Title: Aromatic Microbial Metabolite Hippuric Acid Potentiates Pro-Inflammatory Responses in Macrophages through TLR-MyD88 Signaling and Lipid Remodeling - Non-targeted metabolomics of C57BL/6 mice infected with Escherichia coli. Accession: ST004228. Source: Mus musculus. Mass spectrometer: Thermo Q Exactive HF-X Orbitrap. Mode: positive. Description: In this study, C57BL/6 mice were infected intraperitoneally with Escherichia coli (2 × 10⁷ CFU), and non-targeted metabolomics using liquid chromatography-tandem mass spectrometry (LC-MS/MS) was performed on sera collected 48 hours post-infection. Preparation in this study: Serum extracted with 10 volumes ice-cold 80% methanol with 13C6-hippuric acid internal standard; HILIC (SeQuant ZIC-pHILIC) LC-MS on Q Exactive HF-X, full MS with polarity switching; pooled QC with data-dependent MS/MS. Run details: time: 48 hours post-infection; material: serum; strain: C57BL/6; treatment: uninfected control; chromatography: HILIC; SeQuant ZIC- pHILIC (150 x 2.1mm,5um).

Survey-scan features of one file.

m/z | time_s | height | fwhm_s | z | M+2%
122.0817 | 1075 | 6.1e6 | 7 | - | -
164.0674 | 1075 | 3.8e5 | 163 | - | -
212.1028 | 1076 | 5.6e5 | 7 | - | -
122.0816 | 1078 | 6.8e6 | 10 | - | -
118.0866 | 1078 | 5.7e6 | 13 | - | -
135.1020 | 1078 | 4.6e6 | 19 | - | -
53.0235 | 1078 | 5.7e5 | 5 | - | -
195.1234 | 1078 | 5.1e5 | 33 | - | -
149.0238 | 1079 | 6.9e6 | 7 | - | -
114.0918 | 1083 | 4.5e6 | 23 | - | -
61.0400 | 1083 | 1.6e6 | 25 | - | -
212.0902 | 1086 | 7.0e5 | 50 | - | -
122.0816 | 1087 | 6.3e6 | 5 | - | -
118.0866 | 1087 | 5.6e6 | 16 | - | -
398.8761 | 1087 | 3.6e5 | 125 | - | -
149.0238 | 1088 | 7.0e6 | 6 | - | -
173.0814 | 1088 | 8.1e5 | 460 | - | -
88.0760 | 1092 | 4.5e6 | 17 | - | -
104.1073 | 1092 | 3.1e5 | 8 | - | -
149.0238 | 1095 | 6.9e6 | 11 | - | -
122.0816 | 1096 | 6.2e6 | 11 | - | -
171.1133 | 1096 | 5.0e6 | 43 | - | -
239.1396 | 1096 | 4.4e6 | 34 | - | -
152.1286 | 1099 | 1.7e6 | 11 | - | -
178.9760 | 1100 | 5.6e5 | 135 | - | -
149.0238 | 1104 | 6.9e6 | 5 | - | -
214.0914 | 1104 | 3.9e6 | 109 | - | -
59.0607 | 1104 | 1.8e6 | 14 | - | -
61.0400 | 1104 | 1.7e6 | 7 | - | -
213.0955 | 1104 | 5.6e5 | 135 | - | -
315.9425 | 1106 | 3.3e5 | 100 | - | -
118.0866 | 1108 | 5.5e6 | 8 | - | -
172.1337 | 1108 | 1.8e6 | 8 | - | -
280.9943 | 1108 | 9.9e5 | 142 | - | -
552.8459 | 1108 | 3.4e5 | 83 | - | -
122.0815 | 1109 | 6.2e6 | 16 | - | -
552.8584 | 1109 | 4.2e5 | 76 | - | -
212.1004 | 1111 | 7.8e5 | 28 | - | -
61.0400 | 1113 | 1.6e6 | 28 | - | -
118.0866 | 1114 | 5.5e6 | 7 | - | -
